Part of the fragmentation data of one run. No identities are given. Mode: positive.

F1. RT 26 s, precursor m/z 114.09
79.0548; 3
90.9482; 100
96.0814; 2
108.9586; 18
114.0916; 57

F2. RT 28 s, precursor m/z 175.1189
84.0814; 1
112.0872; 5
114.1028; 2
115.0867; 1
116.0709; 43
130.0975; 15
157.1084; 4
158.0924; 19
175.1189; 100

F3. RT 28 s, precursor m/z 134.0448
88.0398; 100
88.0762; 6
116.0344; 15
117.0742; 2
134.0448; 12

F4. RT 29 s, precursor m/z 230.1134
84.0814; 17
96.0812; 4
98.0966; 3
100.0761; 100
114.0915; 7
116.0709; 3
129.1027; 7
166.0863; 9
171.0766; 3
182.0809; 9
184.1081; 4
186.1239; 5
196.0606; 3
212.0886; 5
212.1054; 8
213.0870; 7
213.1600; 4
230.1144; 32

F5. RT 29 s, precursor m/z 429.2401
122.9246; 20
124.9227; 15
147.9441; 2
190.9109; 3
191.9817; 3
208.8837; 4
234.9412; 3
252.9522; 4
261.9288; 2
276.8721; 3
344.8007; 2
429.2399; 100

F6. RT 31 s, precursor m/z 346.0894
84.0813; 1
118.0862; 1
122.9240; 1
136.0615; 3
158.0806; 2
175.1183; 1
178.0238; 4
191.9823; 2
193.9979; 42
198.8761; 3
207.0499; 2
210.0135; 1
212.8525; 7
229.1331; 1
229.1543; 12
261.9278; 41
261.9834; 1
346.0890; 100

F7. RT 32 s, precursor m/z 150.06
84.0449; 3
87.0268; 8
102.0553; 25
104.0532; 100
133.0318; 74
150.0579; 14

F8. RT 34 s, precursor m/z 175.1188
84.0813; 2
104.0710; 2
112.0760; 22
112.0872; 5
114.1027; 1
115.0584; 3
115.0869; 4
116.0707; 50
118.0863; 6
129.0740; 1
129.1022; 11
130.0497; 3
130.0974; 17
157.1084; 3
158.0808; 5
158.0925; 20
175.1190; 100

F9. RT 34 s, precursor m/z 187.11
84.0449; 2
84.0812; 4
116.0707; 100
128.0706; 3
128.1071; 2
129.0740; 2
129.1024; 2
141.0657; 3
141.1017; 3
187.1071; 39

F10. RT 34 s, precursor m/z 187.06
84.0813; 5
116.0708; 100
128.0704; 3
128.1071; 3
129.0740; 2
129.1024; 2
141.1022; 2
187.0574; 72

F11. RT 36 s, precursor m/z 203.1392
84.0449; 6
84.0813; 20
86.0969; 54
100.0760; 56
114.0915; 17
115.0869; 6
116.0708; 64
126.0913; 8
129.1022; 23
130.0862; 10
132.1020; 6
140.1068; 13
143.1177; 20
147.1126; 7
185.0916; 9
185.1283; 11
186.1122; 12
203.1386; 100

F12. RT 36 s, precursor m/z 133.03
85.0112; 2
85.0289; 5
86.0969; 22
87.0268; 35
87.1002; 100
105.0008; 3
116.0708; 5
123.0791; 3
133.0318; 23

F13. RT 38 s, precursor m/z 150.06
84.0449; 3
87.0268; 7
102.0553; 26
104.0532; 100
105.9632; 10
133.0318; 75
150.0582; 16

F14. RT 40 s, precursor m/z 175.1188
86.0606; 2
104.0709; 6
112.0760; 25
112.0871; 5
114.0552; 10
115.0585; 10
115.0868; 4
116.0708; 44
118.0863; 6
129.0742; 6
129.1022; 10
130.0975; 16
157.0608; 2
157.0966; 2
157.1084; 5
158.0809; 6
158.0926; 18
175.1191; 100

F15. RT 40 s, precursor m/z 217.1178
84.0449; 2
84.0812; 3
116.0708; 100
129.1022; 4
156.0401; 8
157.0968; 2
158.0810; 4
174.0508; 4
199.1073; 11
200.1030; 3
217.1185; 34

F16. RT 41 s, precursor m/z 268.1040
86.0969; 4
132.1019; 9
136.0617; 100
137.0457; 22
268.1031; 28

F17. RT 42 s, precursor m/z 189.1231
84.0448; 8
84.0813; 26
100.0760; 58
101.0713; 6
112.0758; 12
114.0915; 12
118.0864; 100
126.0914; 79
128.0706; 3
129.1022; 13
130.0499; 37
130.0863; 7
143.1178; 45
154.0864; 3
171.1125; 6
172.0604; 4
172.0966; 16
189.1231; 47

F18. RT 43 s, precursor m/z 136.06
91.0547; 25
107.0497; 1
118.0654; 1
119.0493; 16
136.0617; 100

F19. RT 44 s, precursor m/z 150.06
84.0449; 2
86.0970; 4
87.0268; 8
102.0553; 27
104.0532; 100
105.9630; 3
133.0318; 77
150.0582; 15

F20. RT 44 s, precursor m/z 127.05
81.0453; 23
82.0293; 1
84.0449; 6
84.0813; 6
84.9603; 1
86.0968; 1
99.0444; 1
99.0557; 1
109.0399; 6
110.0239; 23
112.0632; 2
127.0503; 100

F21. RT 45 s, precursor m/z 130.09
84.0449; 18
84.0813; 100
130.0863; 52

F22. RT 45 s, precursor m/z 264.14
86.0969; 6
131.0576; 4
132.1017; 4
144.1022; 2
182.1176; 7
200.1279; 47
210.1125; 4
218.1384; 26
228.1228; 55
246.1332; 100

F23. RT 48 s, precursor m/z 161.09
100.0760; 100
101.0600; 4
102.0633; 3

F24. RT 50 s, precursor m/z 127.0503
81.0452; 19
82.0292; 2
84.0449; 5
84.0812; 6
96.0083; 1
109.0399; 5
110.0239; 20
127.0502; 100

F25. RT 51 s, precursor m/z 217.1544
84.0813; 8
112.0757; 4
115.0867; 5
116.0707; 17
118.0863; 54
128.0709; 3
128.1071; 6
129.1022; 9
130.0499; 6
130.0861; 7
140.1065; 3
142.1223; 4
147.0763; 2
147.1124; 4
154.1225; 5
171.1489; 37
199.1436; 6
217.1542; 100

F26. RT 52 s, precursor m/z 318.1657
86.0969; 73
118.0864; 76
129.1021; 28
143.1178; 64
148.0602; 50
157.1333; 100
158.0921; 31
171.1126; 32
171.1489; 100
173.0919; 60
185.1283; 61
185.1645; 35
189.1230; 32
199.1438; 94
201.0866; 76
213.1594; 30
229.1172; 31
318.1648; 29

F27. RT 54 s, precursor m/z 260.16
83.0608; 6
84.0448; 9
84.0812; 7
86.0969; 30
129.0659; 6
129.1023; 13
130.0862; 5
132.1018; 13
143.0815; 5
143.1178; 12
147.1126; 11
157.1334; 11
171.1125; 7
185.1282; 5
196.1444; 9
197.1283; 57
242.1496; 100
243.1335; 51

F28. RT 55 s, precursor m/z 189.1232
75.0559; 16
84.0813; 8
86.0969; 67
100.0760; 7
112.0759; 3
118.0864; 7
126.0914; 16
129.1023; 7
130.0499; 6
130.0863; 3
132.1019; 60
143.1178; 100
171.1125; 4
172.0966; 3
189.1232; 16

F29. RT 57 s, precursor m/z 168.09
103.0545; 3
105.0612; 3
120.0809; 100
121.0843; 26
122.0877; 78
133.0551; 4
144.9973; 4
151.0651; 3
168.0913; 9

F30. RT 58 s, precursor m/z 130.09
84.0449; 28
84.0813; 100
130.0863; 54

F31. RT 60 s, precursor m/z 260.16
83.0618; 7
84.0458; 6
84.0813; 7
86.0969; 22
101.0713; 3
129.0658; 6
129.1024; 5
132.1020; 13
143.1178; 22
147.1128; 4
157.1334; 4
171.1126; 11
196.1444; 8
197.1283; 53
214.1425; 8
225.1232; 5
242.1496; 100
243.1336; 50

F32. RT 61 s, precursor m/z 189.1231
75.0559; 15
84.0813; 6
86.0969; 68
100.0761; 5
112.0759; 2
118.0864; 5
126.0914; 12
129.1024; 5
130.0499; 5
130.0862; 2
132.1019; 66
143.1178; 100
171.1127; 3
189.1232; 15

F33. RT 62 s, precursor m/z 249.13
84.0812; 2
104.0531; 100
116.0705; 3
118.0863; 7
150.0583; 13
158.0991; 3
201.1229; 16
203.1206; 8
205.0157; 3
231.1157; 4

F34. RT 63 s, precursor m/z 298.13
103.0392; 2
120.0809; 10
128.0703; 3
131.0576; 2
166.0861; 3
198.0912; 3
209.1016; 3
216.1017; 5
234.1121; 32
244.0964; 4
252.1223; 9
253.1278; 7
262.1070; 52
280.1175; 100
298.1292; 5

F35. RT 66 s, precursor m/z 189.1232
75.0559; 13
86.0969; 66
126.0914; 3
132.1019; 63
143.1178; 100
189.1231; 9

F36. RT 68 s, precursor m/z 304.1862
86.0969; 80
101.0713; 7
120.0657; 14
127.0503; 19
132.1019; 46
143.1179; 8
145.0606; 13
157.1334; 100
171.1132; 5
173.0554; 22
185.1284; 60
187.1440; 59
191.1023; 12
201.1240; 5
215.1389; 51
240.1331; 5
286.1759; 36
304.1896; 5

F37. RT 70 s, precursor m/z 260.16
84.0813; 88
86.0969; 49
101.0713; 18
129.0659; 20
129.1022; 49
132.1019; 38
143.1178; 100
147.1127; 32
166.0497; 25
171.1126; 40
197.1283; 14
212.0551; 23
214.0529; 12
214.1073; 21
214.1428; 13
242.1497; 28
243.1335; 15
243.1699; 40

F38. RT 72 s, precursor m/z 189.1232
75.0560; 6
84.0812; 5
86.0969; 88
100.0760; 4
118.0865; 5
126.0915; 8
129.1021; 3
130.0502; 4
132.1020; 100
143.1179; 98
171.1126; 4
189.1231; 15

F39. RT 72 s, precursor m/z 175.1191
84.0814; 3
87.0446; 11
112.0760; 21
112.0872; 5
114.0552; 5
115.0585; 7
115.0865; 4
116.0708; 41
118.0865; 15
129.1022; 29
130.0975; 18
146.0411; 8
148.1121; 3
151.9371; 5
157.0611; 2
158.0809; 2
158.0922; 18
175.1192; 100

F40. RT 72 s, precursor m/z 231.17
84.0813; 6
86.0969; 100
118.0865; 2
129.1023; 10
130.0864; 3
147.1127; 3
185.1644; 3
231.1701; 19

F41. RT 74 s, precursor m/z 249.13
104.0532; 100
113.0710; 2
116.0707; 3
118.0864; 4
134.0598; 3
136.0757; 2
177.9990; 3
186.0916; 3
188.1068; 8
201.1233; 14
203.0818; 2
203.1193; 9
205.1327; 3
232.0979; 2

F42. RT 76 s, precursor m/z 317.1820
84.0813; 11
86.0969; 30
129.1023; 28
132.1019; 15
141.0658; 22
158.0924; 57
169.0605; 16
186.0872; 100
186.1232; 9
200.1390; 29
203.1390; 15
228.1339; 15
237.1221; 9
254.1495; 13
283.1285; 16
299.1703; 19
300.1552; 18
317.1807; 26

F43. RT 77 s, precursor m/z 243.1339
84.0450; 31
84.0812; 17
86.0969; 55
128.0709; 3
129.0654; 13
129.1024; 28
130.1058; 15
132.1019; 63
141.0662; 4
153.0659; 3
171.0765; 13
183.0650; 10
197.1283; 100
215.1391; 6
225.0874; 7
225.1233; 8
225.1480; 6
243.1341; 49

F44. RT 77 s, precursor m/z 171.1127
83.0862; 3
84.0813; 12
86.0970; 11
89.0714; 15
100.0763; 4
123.0917; 3
129.1023; 100
143.1178; 6
153.1021; 6
171.1127; 12

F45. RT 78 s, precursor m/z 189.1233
75.0558; 5
84.0812; 5
86.0969; 83
100.0760; 5
118.0865; 4
126.0914; 7
129.1024; 4
130.0497; 3
132.1019; 100
143.1178; 88
165.9815; 2
171.1124; 3
189.1230; 14

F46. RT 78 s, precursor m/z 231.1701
84.0813; 4
86.0969; 100
118.0863; 3
129.1023; 10
130.0864; 3
147.1127; 3
185.1646; 3
231.1701; 18

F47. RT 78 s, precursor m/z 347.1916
86.0970; 16
105.0661; 17
129.1025; 16
132.1019; 7
143.0814; 6
171.0762; 13
181.0605; 9
188.1029; 28
199.0715; 6
215.1380; 6
216.0977; 100
216.1335; 6
233.1492; 9
243.1341; 9
284.1599; 12
329.1812; 38
330.1654; 15
347.1910; 21

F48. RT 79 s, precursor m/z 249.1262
104.0532; 100
118.0865; 4
134.0601; 4
136.0756; 2
158.0997; 2
177.9990; 3
186.0913; 3
188.1067; 11
201.1232; 14
203.1192; 10
205.1328; 3
232.0981; 3
249.1254; 28

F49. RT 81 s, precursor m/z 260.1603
84.0812; 63
86.0969; 62
101.0713; 62
101.1076; 6
129.0659; 57
129.1022; 34
130.0865; 4
132.1019; 100
143.1177; 13
147.1126; 20
166.0497; 8
171.1125; 5
197.1286; 5
203.1386; 7
212.0548; 10
214.0529; 5
242.1500; 10
243.1701; 23

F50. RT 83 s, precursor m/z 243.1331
84.0449; 30
84.0814; 11
86.0969; 56
128.0704; 5
129.0657; 9
129.1024; 22
130.1062; 13
132.1020; 54
141.0658; 3
165.0908; 2
170.0965; 6
171.0763; 8
197.1282; 100
199.1232; 8
225.0882; 9
225.1231; 7
243.1340; 41

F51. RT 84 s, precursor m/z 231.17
86.0969; 100
118.0864; 3
185.1646; 3
231.1701; 12

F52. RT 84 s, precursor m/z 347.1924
86.0969; 13
105.0661; 18
129.1023; 17
132.1019; 12
143.0816; 6
171.0763; 13
181.0598; 10
188.1027; 27
198.0870; 10
199.0715; 8
215.1391; 6
216.0977; 100
233.1499; 9
243.1332; 9
284.1604; 12
329.1810; 42
330.1649; 19
347.1920; 20

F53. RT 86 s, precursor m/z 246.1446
86.0969; 93
87.0558; 19
101.0237; 11
115.0503; 23
118.0864; 25
130.0864; 6
132.1019; 100
143.1176; 14
154.0859; 9
176.9666; 15
189.1231; 29
200.0707; 14
200.0912; 96
200.1419; 6
201.1230; 6
212.0914; 11
228.0846; 9
229.1176; 9

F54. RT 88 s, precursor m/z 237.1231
82.0655; 2
84.0813; 7
86.0969; 3
94.0656; 5
120.0810; 13
146.0597; 2
148.1120; 55
158.0964; 10
163.1226; 3
175.1228; 100
176.1069; 6
213.9238; 3
219.1123; 6
237.1232; 15

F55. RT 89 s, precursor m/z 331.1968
84.0813; 28
86.0969; 16
101.1076; 5
127.0868; 4
129.1023; 59
132.1018; 12
141.1022; 8
169.0969; 9
183.0764; 5
186.1236; 100
200.1028; 10
203.1393; 7
214.1184; 69
242.1862; 6
297.1429; 5
313.1874; 14
314.1703; 6
331.1973; 9

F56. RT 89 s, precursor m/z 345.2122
84.0449; 4
84.0815; 5
86.0969; 9
116.0708; 8
118.0864; 100
129.1021; 12
136.0756; 32
182.1287; 44
183.1127; 40
189.1231; 4
200.1392; 36
210.1235; 35
211.1074; 14
228.1339; 29
256.1645; 4
327.2023; 83
328.1861; 18
345.2127; 29

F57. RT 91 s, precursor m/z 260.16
84.0813; 38
86.0969; 66
95.0608; 6
101.0713; 70
112.0873; 5
129.0659; 65
129.1024; 26
132.1019; 100
143.1179; 11
147.1126; 14
166.0500; 7
189.1231; 14
203.1389; 7
212.0554; 8
214.0537; 4
242.1508; 8
243.1340; 4
243.1703; 13

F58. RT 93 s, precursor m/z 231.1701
86.0969; 100
118.0864; 3
132.1019; 11
185.1648; 10
231.1702; 26

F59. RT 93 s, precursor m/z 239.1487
89.0602; 100
107.0705; 2
133.0859; 60
151.0965; 5
177.1120; 7
195.1225; 4
239.1487; 19

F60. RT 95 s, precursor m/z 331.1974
84.0812; 15
86.0969; 8
127.0864; 4
129.1022; 32
132.1020; 5
141.1021; 6
157.1331; 4
169.0968; 10
183.0760; 4
185.1284; 4
186.1235; 100
200.1025; 12
203.1386; 4
214.1183; 68
297.1439; 5
313.1887; 6
314.1698; 5
331.1958; 9

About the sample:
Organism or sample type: Homo sapiens
Acquired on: Q Exactive
This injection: material: feces; method: Q Exactive
Dataset: AMG SeedGrant
